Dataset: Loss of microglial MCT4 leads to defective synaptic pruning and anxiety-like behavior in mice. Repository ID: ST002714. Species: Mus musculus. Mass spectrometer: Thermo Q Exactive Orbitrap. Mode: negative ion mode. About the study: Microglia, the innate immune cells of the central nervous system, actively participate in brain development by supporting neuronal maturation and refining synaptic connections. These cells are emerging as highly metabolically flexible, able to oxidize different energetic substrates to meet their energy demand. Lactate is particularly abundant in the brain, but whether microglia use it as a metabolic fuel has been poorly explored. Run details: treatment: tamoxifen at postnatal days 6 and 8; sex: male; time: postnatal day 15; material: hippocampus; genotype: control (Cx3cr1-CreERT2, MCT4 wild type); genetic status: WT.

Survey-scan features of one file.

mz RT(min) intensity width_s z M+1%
314.860 1.67 5.1e3 6 - -
340.879 1.67 5.1e3 11 - -
154.910 1.67 5.0e3 35 - -
106.927 1.68 4.6e4 16 - -
318.929 1.68 1.1e4 7 - -
100.963 1.68 1.1e4 5 - -
164.949 1.68 5.9e3 8 - -
218.982 1.68 4.9e3 26 - -
156.990 1.69 5.7e4 10 - -
128.958 1.69 4.3e4 10 - -
142.974 1.69 4.0e4 10 - -
158.977 1.69 3.7e4 20 - -
92.927 1.69 2.4e4 19 - -
107.925 1.69 2.3e4 18 - -
108.922 1.69 1.7e4 14 - -
351.915 1.69 1.6e4 7 - -
165.931 1.69 1.5e4 17 - -
342.891 1.69 1.5e4 9 - -
131.070 1.69 1.1e4 17 - -
173.994 1.69 1.1e4 24 - -
355.909 1.69 1.1e4 10 - -
328.875 1.69 1.1e4 10 - -
308.907 1.69 9.6e3 13 - -
120.922 1.69 8.8e3 18 - -
217.013 1.69 8.6e3 23 - -
325.912 1.69 7.9e3 11 - -
145.051 1.69 7.5e3 5 - -
148.938 1.69 7.5e3 14 - -
104.927 1.69 6.6e3 8 - -
370.922 1.69 6.3e3 9 - -
290.943 1.69 5.2e3 11 - -
188.980 1.69 5.2e3 20 - -
366.928 1.69 5.1e3 7 - -
354.911 1.69 5.0e3 9 - -
164.955 1.69 4.8e3 3 - -
276.927 1.69 4.8e3 6 - -
114.979 1.69 4.2e3 3 - -
90.932 1.70 5.6e4 18 - -
123.055 1.70 3.3e4 55 - -
256.959 1.70 2.8e4 16 - -
219.077 1.70 2.5e4 2 - -
196.024 1.70 2.4e4 2 - -
120.055 1.70 2.3e4 5 - -
164.071 1.70 1.8e4 2 - -
379.946 1.70 1.8e4 10 - -
275.929 1.70 1.6e4 16 - -
327.878 1.70 1.4e4 9 - -
132.055 1.70 1.4e4 5 - -
341.893 1.70 1.2e4 10 - -
199.918 1.70 1.2e4 19 - -
336.902 1.70 1.0e4 8 - -
337.900 1.70 9.6e3 7 - -
145.086 1.70 8.2e3 9 - -
393.962 1.70 7.7e3 11 - -
216.991 1.70 7.0e3 26 - -
313.862 1.70 6.5e3 5 - -
232.869 1.70 6.2e3 19 - -
153.922 1.70 6.0e3 7 - -
329.873 1.70 5.7e3 8 - -
174.863 1.70 5.6e3 4 - -
158.988 1.70 5.4e3 3 - -
188.962 1.70 5.4e3 6 - -
190.967 1.70 5.0e3 9 - -
234.987 1.70 4.9e3 5 - -
150.909 1.70 4.5e3 3 - -
235.961 1.70 3.9e3 3 - -
271.070 1.70 3.0e4 2 - -
130.991 1.70 1.5e4 2 - -
215.011 1.70 1.4e4 2 - -
238.912 1.70 8.6e3 4 - -
121.914 1.70 6.0e3 12 - -
357.905 1.70 5.3e3 8 - -
352.913 1.70 5.0e3 6 - -
159.101 1.71 3.4e4 3 - -
133.051 1.71 1.7e4 4 - -
187.097 1.71 9.9e3 16 - -
316.978 1.71 7.3e3 12 - -
157.086 1.72 5.4e4 8 - -
229.144 1.72 4.8e4 2 - -
160.934 1.72 4.3e4 6 - -
242.943 1.72 1.6e4 14 - -
274.932 1.72 1.2e4 17 - -
159.938 1.72 1.2e4 6 - -
255.123 1.72 6.3e3 2 - -
210.937 1.72 5.7e3 8 - -
140.985 1.73 8.0e4 54 - -
115.919 1.73 6.6e4 7 - -
158.911 1.73 5.4e4 6 - -
144.922 1.73 2.5e4 15 - -
158.938 1.73 1.8e4 7 - -
116.932 1.73 1.8e4 4 - -
227.128 1.73 1.8e4 4 - -
127.111 1.73 1.8e4 2 - -
257.139 1.73 1.1e4 5 - -
225.113 1.73 1.0e4 3 - -
199.097 1.73 8.9e3 9 - -
243.123 1.73 7.6e3 3 - -
116.920 1.73 7.0e3 8 - -
162.930 1.73 6.6e3 6 - -
261.914 1.73 6.1e3 6 - -
96.055 1.73 5.1e3 30 - -
141.984 1.73 4.8e3 6 - -
132.959 1.73 4.7e3 6 - -
234.963 1.73 4.5e3 7 - -
160.910 1.74 5.3e4 6 - -
167.019 1.74 4.9e4 4 - -
173.117 1.74 4.6e4 4 - -
244.997 1.74 2.2e4 2 - -
183.102 1.74 1.9e4 4 - -
128.003 1.74 1.6e4 12 - -
127.075 1.74 1.2e4 12 - -
213.025 1.75 5.6e4 3 - -
228.040 1.75 1.1e4 3 - -
120.019 1.75 1.0e4 2 - -
100.990 1.75 9.5e3 5 - -
315.181 1.75 4.5e4 2 - -
159.083 1.75 1.9e4 4 - -
197.117 1.75 7.4e3 4 - -
157.068 1.76 7.0e4 4 - -
241.144 1.76 6.1e4 2 - -
143.070 1.76 3.7e4 63 - -
136.890 1.76 1.8e4 3 - -
185.081 1.76 1.5e4 11 - -
237.116 1.76 1.4e4 5 - -
137.023 1.76 1.1e4 9 - -
172.039 1.76 1.1e4 2 - -
128.052 1.76 1.0e4 8 - -
305.032 1.76 9.5e3 3 - -
115.002 1.76 9.3e3 10 - -
211.046 1.76 8.9e3 3 - -
129.054 1.77 7.2e4 28 - -
82.039 1.77 7.2e4 14 - -
199.133 1.77 4.7e4 2 - -
269.139 1.77 4.5e4 2 - -
134.893 1.77 4.3e4 5 - -
171.138 1.77 3.7e4 44 - -
161.063 1.77 3.1e4 3 - -
93.000 1.77 3.0e4 5 - -
339.002 1.77 2.9e4 4 - -
135.970 1.77 2.6e4 16 - -
235.100 1.77 2.4e4 5 - -
177.094 1.77 2.1e4 3 - -
209.110 1.77 1.9e4 7 - -
369.228 1.77 1.7e4 4 - -
193.090 1.77 1.6e4 3 - -
102.955 1.77 1.5e4 7 - -
242.985 1.77 1.4e4 27 - -
126.904 1.77 1.4e4 8 - -
253.111 1.77 1.3e4 4 - -
221.085 1.77 1.2e4 3 - -
125.898 1.77 1.1e4 3 - -
243.017 1.77 1.0e4 2 - -
141.054 1.77 1.0e4 13 - -
159.065 1.77 9.7e3 7 - -
159.047 1.77 9.4e3 3 - -
281.033 1.77 8.3e3 2 - -
136.039 1.77 6.5e3 4 - -
111.044 1.77 6.0e3 8 - -
76.968 1.77 4.5e4 2 - -
261.060 1.77 1.4e4 3 - -
155.070 1.77 1.2e4 12 - -
187.133 1.78 5.4e4 4 - -
241.057 1.78 4.3e4 2 - -
278.050 1.78 1.5e4 5 - -
243.160 1.79 7.8e4 2 - -
240.160 1.79 7.2e4 3 - -
307.065 1.79 6.5e4 4 - -
118.925 1.79 6.1e4 9 - -
175.079 1.79 5.4e4 4 - -
162.099 1.79 3.7e4 5 - -
163.078 1.79 3.7e4 4 - -
213.149 1.79 3.6e4 2 - -
321.080 1.79 2.8e4 4 - -
353.031 1.79 2.5e4 3 - -
122.031 1.79 2.5e4 5 - -
408.990 1.79 1.4e4 6 - -
99.044 1.79 1.4e4 18 - -
199.169 1.79 1.3e4 12 - -
215.092 1.79 1.3e4 15 - -
279.048 1.79 1.2e4 5 - -
113.988 1.79 1.1e4 8 - -
211.133 1.79 1.1e4 4 - -
267.160 1.79 8.9e3 4 - -
355.028 1.79 8.6e3 2 - -
122.023 1.79 7.7e3 8 - -
122.974 1.79 6.9e3 5 - -
134.951 1.79 6.8e3 3 - -
76.968 1.79 7.5e4 4 - -
267.072 1.79 6.6e4 5 - -
223.100 1.79 5.9e4 5 - -
152.967 1.79 5.6e4 5 - -
222.065 1.79 5.6e4 5 - -
114.935 1.79 5.5e4 6 - -
114.933 1.79 5.1e4 12 - -
281.088 1.79 4.6e4 5 - -
276.053 1.79 4.3e4 4 - -
119.033 1.79 4.1e4 9 - -
297.065 1.79 3.9e4 7 - -
367.031 1.79 3.2e4 4 - -
394.975 1.79 3.2e4 2 - -
